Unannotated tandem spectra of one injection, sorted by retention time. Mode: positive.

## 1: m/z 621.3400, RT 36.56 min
strong (>30%): 565.3488 415.2392
medium (5-30%): 509.2483 416.2439 337.2185 239.0726 229.0964 225.0581
weak (<5%): 603.5624 433.2024 351.2527 335.2262 295.1846 285.1500 281.1253 173.0703 161.0666

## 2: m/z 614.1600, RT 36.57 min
strong (>30%): 597.0541
medium (5-30%): 595.7599 569.5547 551.4288 375.1169 372.8694 359.0225 358.1552 357.1448 356.0461 355.0997 301.0508 299.0133 298.0841 297.1337 283.0748 281.0217
weak (<5%): 581.3302 579.0247 568.7690 371.1281 282.1398

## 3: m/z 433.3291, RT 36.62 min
strong (>30%): 289.1304 275.1037 141.1105 127.0691
medium (5-30%): 307.2009 293.1409 149.0108 99.1148 85.0992
weak (<5%): 322.8882 320.9042 288.1032

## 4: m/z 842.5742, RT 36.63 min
strong (>30%): 657.6211 625.5706 624.7197
medium (5-30%): 824.6016 797.5942 702.5370 656.6992 655.6429 623.6699 549.5289
weak (<5%): 825.6038 823.7782 782.1968 779.6964 757.7750 756.7618 755.7161 662.5111 586.3702 198.9593

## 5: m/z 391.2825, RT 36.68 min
strong (>30%): 279.0711 148.9509 113.0969
medium (5-30%): 373.3507 261.0933 166.9450
weak (<5%): 279.9140

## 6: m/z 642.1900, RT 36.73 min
strong (>30%): 597.0533 593.2116 371.1967 355.1627 299.0378 283.0708
medium (5-30%): 624.4377 607.2744 596.0059 579.6949 445.2331 375.0476 373.1586 357.1046 356.0613 301.1123 300.0723 298.0557 297.1450 282.1254 281.1123 223.1178

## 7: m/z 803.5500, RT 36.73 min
strong (>30%): 220.1771 219.1731 184.0723
medium (5-30%): 740.9564 639.1033 573.8714 516.5181 495.3466 474.3311 426.2467 299.9449 269.1393 221.1793 214.2524 204.1519 185.0755 152.1668 107.8614

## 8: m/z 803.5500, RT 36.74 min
strong (>30%): 786.5597 220.1506 219.1374
medium (5-30%): 785.9351 785.1439 754.5968 730.3336 618.7489 221.1371
weak (<5%): 698.4843 674.3923 618.1293 562.3704 561.3992 204.1346 203.0805 184.0578

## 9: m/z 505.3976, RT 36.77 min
strong (>30%): 489.0319 487.3804 460.2382 445.2115 417.0568 282.9630
medium (5-30%): 488.2890 470.2369 469.2956 461.4332 447.2621 442.2899 424.0361 416.0706 400.6600 389.3391 343.1611 311.2214 307.3420 282.1094 280.9900 195.0055

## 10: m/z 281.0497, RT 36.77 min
strong (>30%): 281.0503
medium (5-30%): 265.0189
weak (<5%): 266.9982

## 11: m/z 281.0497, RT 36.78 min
strong (>30%): 263.1358
medium (5-30%): 262.2433 245.1964 239.1424 235.2540 223.1169 221.1216 207.0716
weak (<5%): 264.2253 253.2391 225.2422 206.2364 203.1944 197.1596 193.1943 179.1194 169.1639 167.0622 165.0582 151.1058 123.1059 109.0889

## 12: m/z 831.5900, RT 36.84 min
strong (>30%): 220.1765 219.1730 184.0720
medium (5-30%): 283.0157 221.1797 203.1411
weak (<5%): 813.7366 778.0492 674.1750 623.0012 592.3656 578.0551 549.9332 549.4775 486.1024 458.0552 434.7341 339.2528 263.2901 240.9166 235.7475 139.8891

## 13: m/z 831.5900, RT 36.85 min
strong (>30%): 220.1114 219.1051
medium (5-30%): 813.8802 772.5936 646.5663 221.1518 203.1451 184.1173
weak (<5%): 822.4027 814.6898 812.7274 786.6405 785.5670 771.4741 743.4452 729.6783 719.4683 645.6901 637.4791 571.5845 283.0538 204.1510

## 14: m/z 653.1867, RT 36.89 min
strong (>30%): 636.5688 635.4735 607.7934 590.6144 589.6165 468.4267 447.2153
medium (5-30%): 634.5857 618.2735 609.4524 608.6487 597.2067 577.3582 447.9405 391.1510 369.3494 342.2551 341.3396 312.9904 297.3127 283.2352 267.2933

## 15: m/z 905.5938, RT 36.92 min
strong (>30%): 600.5353
medium (5-30%): 645.5288 599.5710
weak (<5%): 887.5210 860.6498 765.6364 663.5035 623.5608 601.2599 313.3318 286.9249 283.0786

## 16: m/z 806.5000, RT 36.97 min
strong (>30%): 806.5037 370.1721
medium (5-30%): 588.3378 241.1551 219.1732 184.0724 152.0059

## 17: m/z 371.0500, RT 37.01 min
strong (>30%): 355.0707 328.9887
medium (5-30%): 353.0872 310.9627 294.9477 259.1299 241.1443 195.0012 146.9538 128.9982
weak (<5%): 352.3473 326.2578 325.2413 269.0063 237.0550 203.0454

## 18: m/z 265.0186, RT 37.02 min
strong (>30%): 247.1236
medium (5-30%): 248.0973 246.1026 237.2252 229.2215 223.0880 219.2338 209.0827 207.1214 205.2300 189.1807 177.1631 165.0600 149.0744 141.0919 137.1020 121.1363
weak (<5%): 224.0629 206.2161 181.1271 167.0397 109.0515

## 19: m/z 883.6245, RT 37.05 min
strong (>30%): 284.0213 283.0177
medium (5-30%): 623.4905 601.5082 314.2772 313.2725 285.0221 100.1118
weak (<5%): 622.4858 621.4734 600.5037 315.2806 265.0086 184.0723 119.0843

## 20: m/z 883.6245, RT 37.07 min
strong (>30%): 623.5490
medium (5-30%): 641.5474 622.5375 621.5865 283.9775 283.0939
weak (<5%): 865.7113 823.5529 796.6603 698.7455 665.4779 664.4678 601.5765 600.6095 367.2999 285.0119

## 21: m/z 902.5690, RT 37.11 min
strong (>30%): 286.9887
medium (5-30%): 833.8809 669.3113 513.5613 485.2017 437.1992 427.9770 305.0003
weak (<5%): 832.1888 768.1999 531.1473 500.9583 479.9219 436.3549 426.5196 350.7058 260.9633 236.0800 212.7932 118.8955 105.8518

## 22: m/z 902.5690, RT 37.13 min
strong (>30%): 286.9439
medium (5-30%): 885.6785 884.3580 842.4609 815.6177 717.6243 639.5861 603.6213 470.4724 469.3334 456.3434 455.3381
weak (<5%): 885.0442 872.7355 847.6060 843.7111 806.1787 766.6101 647.3350 642.6656 599.2189 268.9635

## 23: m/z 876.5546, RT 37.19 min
strong (>30%): 859.7300 858.6093 831.6326 818.7150 789.4827 765.5181 691.6865 628.5175 626.4976 616.4974
medium (5-30%): 844.7131 840.4768 756.6362 720.6445 675.5782 673.5884 669.1609 615.4449 614.5681 588.4968 577.6588 184.1665

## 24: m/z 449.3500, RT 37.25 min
strong (>30%): 431.2861 309.1683 308.2028 291.1305 290.1845 142.1200 141.0784
medium (5-30%): 404.3326 393.0186 313.2767 307.2274 289.2747 169.0652 167.0184 150.0708 149.1237 143.0650 100.0998
weak (<5%): 433.2169 391.3716 389.3980 168.1598

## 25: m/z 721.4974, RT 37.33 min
strong (>30%): 703.4935 549.4647 184.0446
medium (5-30%): 676.7595 662.5660 661.6306 647.4469 645.5325 639.3676 634.4708 627.5027 623.6471 605.7369 595.4672 591.4407 589.4691 536.5606 504.2172 477.3757 363.3569 313.3368 185.0274

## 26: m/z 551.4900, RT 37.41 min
strong (>30%): 240.1680 239.1938 238.1855 237.1755
medium (5-30%): 533.4270 477.4881 476.5006 314.3146 294.2179 293.1864 241.2273 221.2189 220.1449 219.1882 149.0263 138.0314 137.0589 136.1481 135.0385 124.0603 123.0899 121.1119

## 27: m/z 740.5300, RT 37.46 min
strong (>30%): 723.7076 722.5977 695.3252 681.5424 599.6580 523.5634
medium (5-30%): 704.9696 696.3450 682.4943 680.4901 677.5499 665.4009 661.2173 659.6359 642.3953 624.5233 613.4432 555.3753 467.4643 402.4113 325.2545 184.0931

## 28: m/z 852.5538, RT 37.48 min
strong (>30%): 834.6350 794.7067 767.5607 765.5996 667.6171
medium (5-30%): 835.5548 833.6139 818.5370 817.6893 807.5997 794.0681 792.6566 766.3104 754.5786 711.7982 668.6129 653.6899 592.6204 574.4441 572.3546 549.5371 385.3672

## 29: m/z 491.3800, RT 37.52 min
strong (>30%): 446.3006
medium (5-30%): 473.3638 445.3080
weak (<5%): 474.3454 449.4739 446.9527 435.2360 433.2476 431.3288 428.2999 403.2625

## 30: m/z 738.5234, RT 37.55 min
strong (>30%): 720.7136 693.5310 675.6106 597.6200 566.6486
medium (5-30%): 694.4822 680.6122 666.6234 662.5378 641.0284 621.6680 602.5592 563.8698 553.5490 505.5704 474.4506 400.3545 380.0446 378.4340 375.1275 361.4275 184.0150

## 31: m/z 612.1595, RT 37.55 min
strong (>30%): 355.0680 299.0603 281.0497 223.0625
medium (5-30%): 357.0664 297.0820 285.0075 225.0421 149.0436
weak (<5%): 447.3387 356.0689 353.7628 348.7037 345.9869 318.2444 297.9804 287.0054 239.0890 239.0343 221.0836

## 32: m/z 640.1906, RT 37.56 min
strong (>30%): 622.4982 595.1383 355.0285 297.1173 281.0517
medium (5-30%): 623.5892 621.6319 596.4684 583.4119 580.5083 577.3773 576.6054 565.5323 541.6210 535.5000 505.2856 455.4170 454.4353 373.0417 371.1382 298.9648 289.1737

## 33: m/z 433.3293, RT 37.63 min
strong (>30%): 289.0365 275.0755 148.9491 141.0400 127.0612
medium (5-30%): 320.8857 307.2372 293.1332 99.0817 85.1175
weak (<5%): 415.3611 322.8856

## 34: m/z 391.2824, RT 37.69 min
strong (>30%): 279.1042 148.9451 113.0826
medium (5-30%): 373.3456 261.0002 166.9263

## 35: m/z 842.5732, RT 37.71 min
strong (>30%): 657.6042
medium (5-30%): 824.5872 671.5505 656.6437 655.6078 625.5398 549.5853
weak (<5%): 825.4897 779.4995 624.7178 623.5951 487.3533

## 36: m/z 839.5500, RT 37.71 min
strong (>30%): 654.5480 198.9732 184.0725
medium (5-30%): 722.8027 653.5356 586.6382 561.2537 454.5069 368.8540 342.3063 341.3058 267.2655 207.9966 201.1611 185.0762 171.9767 146.9803 141.8491 109.1009 106.8525 93.0688
weak (<5%): 536.9560

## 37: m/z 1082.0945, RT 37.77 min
strong (>30%): 1065.1542 601.0957
medium (5-30%): 1064.5266 1063.8945 573.1588
weak (<5%): 1063.0669 1002.6604 952.0901 815.7251

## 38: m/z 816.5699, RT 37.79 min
strong (>30%): 599.5002 313.2722 198.9732 184.0723
medium (5-30%): 559.2394 537.2560 349.2098 216.9835 203.1783 95.0852
weak (<5%): 560.2420 538.2576 489.2574 361.2712 239.2361 199.9765 185.0760 133.1006 119.0851 109.1008 105.0694 91.0539

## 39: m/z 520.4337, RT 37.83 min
strong (>30%): 503.3182 502.3075 475.2995
medium (5-30%): 512.1428 504.0620 476.3913 474.4017 463.4063 462.5089 461.3619 459.3253 457.2803 447.4117 439.3482 430.1013 422.3703 421.2074 390.2428 356.1021 282.0716 155.0496 123.1495

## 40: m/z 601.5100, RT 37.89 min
strong (>30%): 315.2319 314.2491 313.2485
medium (5-30%): 270.2044
weak (<5%): 583.5106 527.6479 368.3285 345.2671 319.2706 316.0621 271.2521 269.1545 265.1673 263.2106 204.0572 203.1799

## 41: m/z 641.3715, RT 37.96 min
strong (>30%): 624.5614 593.0192 195.9926 194.9808
medium (5-30%): 625.5070 623.6954 607.1539 597.3956 596.5920 595.8094 584.5495 581.6573 579.3893 561.4285 480.3476 445.1412 372.1882 371.1070 355.1379 299.0420 297.0764 283.1174

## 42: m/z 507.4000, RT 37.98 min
strong (>30%): 489.4453 462.4106 448.4258
medium (5-30%): 490.3449 488.6612 471.5294 461.3176 449.4759 447.3851 443.6925 353.3261 253.0487 195.0975 155.0676
weak (<5%): 491.0114 444.3097 407.4290 313.2479 307.1908 283.0840 224.9591 156.1676

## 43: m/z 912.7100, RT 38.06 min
strong (>30%): 894.6049 649.6184
medium (5-30%): 912.7195 895.4866 876.6841 855.5427 853.4934 852.7689 826.6738 825.6226 792.5770 791.5253 767.6644 766.6072 745.8391 727.7374 653.5225 652.6986 651.8352 600.2347 313.3742 287.0901

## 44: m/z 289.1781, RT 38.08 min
strong (>30%): 272.1441 271.1355
medium (5-30%): 254.0826 252.9324 244.9553 243.2740 231.2928 229.0959 228.1911 226.0997 205.2548 193.1494 189.0607 187.0327 176.1481 175.1238 171.1572 163.1715 149.0655 125.0844 107.1093 106.0473

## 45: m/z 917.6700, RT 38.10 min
strong (>30%): 471.3606 470.3544 469.3401
weak (<5%): 899.6862

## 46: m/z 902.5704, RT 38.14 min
strong (>30%): 817.6382 815.6080 470.4170 469.3838 456.3468 455.4005 287.0033
medium (5-30%): 885.8074 884.7821 883.7588 866.7036 844.6799 843.8358 842.5922 826.7754 816.7296 782.6964 756.7986 717.7722 647.3413 642.7885 603.7189

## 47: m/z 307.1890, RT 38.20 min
strong (>30%): 166.9753 148.9533
medium (5-30%): 289.1453 141.0439 99.0795 85.1085

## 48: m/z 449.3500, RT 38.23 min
strong (>30%): 309.2091 308.1783 291.1312 290.1761 142.0981 141.0976
medium (5-30%): 431.4388 313.3497 307.2546 289.1659 149.9821 143.0855 100.1043 99.0609 85.0944
weak (<5%): 430.7997 404.3261 288.1038 149.0777

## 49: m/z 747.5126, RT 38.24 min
strong (>30%): 184.0723
medium (5-30%): 185.0757
weak (<5%): 680.3836 463.2097 448.3347

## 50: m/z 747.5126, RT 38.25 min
strong (>30%): 729.4681 575.5707 183.9440
medium (5-30%): 730.4574 688.4750 660.4967 649.4175 606.5857 562.4352 491.3282 469.3394 337.3335 301.1105 185.0978
weak (<5%): 711.4766 702.5037 629.5552 617.4442 528.2173 509.4965 490.3814 467.3281

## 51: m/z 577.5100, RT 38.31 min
strong (>30%): 503.4897 321.2641 320.2735 319.3631 265.1776 264.2190 263.2331 240.2093 239.1842
medium (5-30%): 559.3933 521.5666 502.5803 266.2751 246.2225 241.1875 237.1936 177.1039 175.1600 164.1153 163.0856 149.1440 123.0608

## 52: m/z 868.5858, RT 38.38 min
strong (>30%): 624.5425
medium (5-30%): 683.6543 623.6215 575.5200
weak (<5%): 850.6250 823.5535 808.5159 625.2056

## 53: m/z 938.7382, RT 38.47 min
strong (>30%): 921.5692 920.6443 879.5500 857.8760 850.7721 816.8395 793.7614 792.6190 677.5509 575.6342 541.2050 517.3183
medium (5-30%): 907.0063 903.8214 893.5055 872.9596 856.8833 784.7776 764.7091 697.2731 680.8936 675.5305

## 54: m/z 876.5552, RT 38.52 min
strong (>30%): 791.4775 198.9732
medium (5-30%): 575.4997 184.0728
weak (<5%): 558.0298 270.1721 246.3094 241.8864 235.9400 227.9888 206.0160

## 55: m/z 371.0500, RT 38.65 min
strong (>30%): 329.0029
medium (5-30%): 355.1109 353.0965 311.1257 295.0097 259.1588 241.1055 194.9987 147.0408 128.9939
weak (<5%): 352.3078 329.8708 326.1969 325.1607 268.9653 203.0533 160.9856 111.0142

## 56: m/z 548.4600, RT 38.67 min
strong (>30%): 531.4050 530.4534 503.4236 449.3834 448.3210
medium (5-30%): 539.9853 529.7893 513.4806 488.4987 485.3442 461.1460 447.2957 443.3514 363.3282 349.1782 348.2695 313.2988 293.2925 270.2673 239.2705 237.2112 219.2065

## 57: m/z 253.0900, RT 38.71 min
strong (>30%): 235.1950 211.0419 195.0397
medium (5-30%): 197.2107 193.1671 169.0878
weak (<5%): 225.2682 218.2348 209.2091 195.9468 194.1804 179.1837 177.1843 153.1336 147.0399 137.0956 135.1258 125.1050 111.1321 99.0181 95.0654

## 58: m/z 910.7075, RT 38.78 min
strong (>30%): 893.6533 892.7949 875.8522 850.5626 812.1204 791.5750 725.7344 650.6603
medium (5-30%): 902.7194 878.7830 854.6132 829.7887 823.6478 822.6628 807.6471 806.3893 792.6205 756.6808 576.6977 560.2731 507.3233 478.2750

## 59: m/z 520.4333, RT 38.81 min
strong (>30%): 520.4362 503.4254 502.5034 475.3928 447.2407
medium (5-30%): 511.9486 504.2610 501.4985 463.4041 462.2953 460.2594 457.4155 439.4452 421.2834 365.1998 281.2335 264.2128 169.1331 155.1109 151.1879 123.1398
weak (<5%): 403.1794

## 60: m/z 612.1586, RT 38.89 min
strong (>30%): 357.0661 356.0689 355.0682 299.0605 281.0493 223.0628
medium (5-30%): 447.3358 420.9916 417.0378 402.9807 301.0557 300.0614 287.0041 286.0082 285.0086 241.0895 239.0936 225.0417 222.0813 221.0829 167.0531 149.0443

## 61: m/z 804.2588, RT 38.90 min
strong (>30%): 184.0724
medium (5-30%): 619.5236 359.0259 355.0689
weak (<5%): 648.0762 621.4828 392.2867 387.2830 386.2726 341.0122 337.1588 299.0609 285.0093 281.0510 258.9689 223.0630 185.9111 185.0762 162.8855 135.1171 109.1009 95.0851

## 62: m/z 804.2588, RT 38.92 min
strong (>30%): 741.0460 619.5260 503.0717 445.0504 429.0327 371.0423 355.0150 280.9915
medium (5-30%): 786.5428 785.6603 745.5878 524.1652 523.1908 519.0792 419.3223 418.3253 389.0096 386.2109 340.9734 297.0792 266.9404 183.9316

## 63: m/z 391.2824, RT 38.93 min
strong (>30%): 279.1040 148.9711
medium (5-30%): 373.3239 261.1826 166.9643 113.0979
weak (<5%): 374.2604

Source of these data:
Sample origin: Mus musculus
Instrument: LTQ Orbitrap Velos
Preparation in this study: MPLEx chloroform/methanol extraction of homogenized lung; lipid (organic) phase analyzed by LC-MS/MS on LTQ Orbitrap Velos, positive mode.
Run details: time: 7 days; method: lipidomics LC-MS/MS positive mode, LTQ Orbitrap Velos; material: lung
Title: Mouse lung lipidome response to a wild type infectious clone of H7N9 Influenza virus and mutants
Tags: omics, lipidomics, H7N9
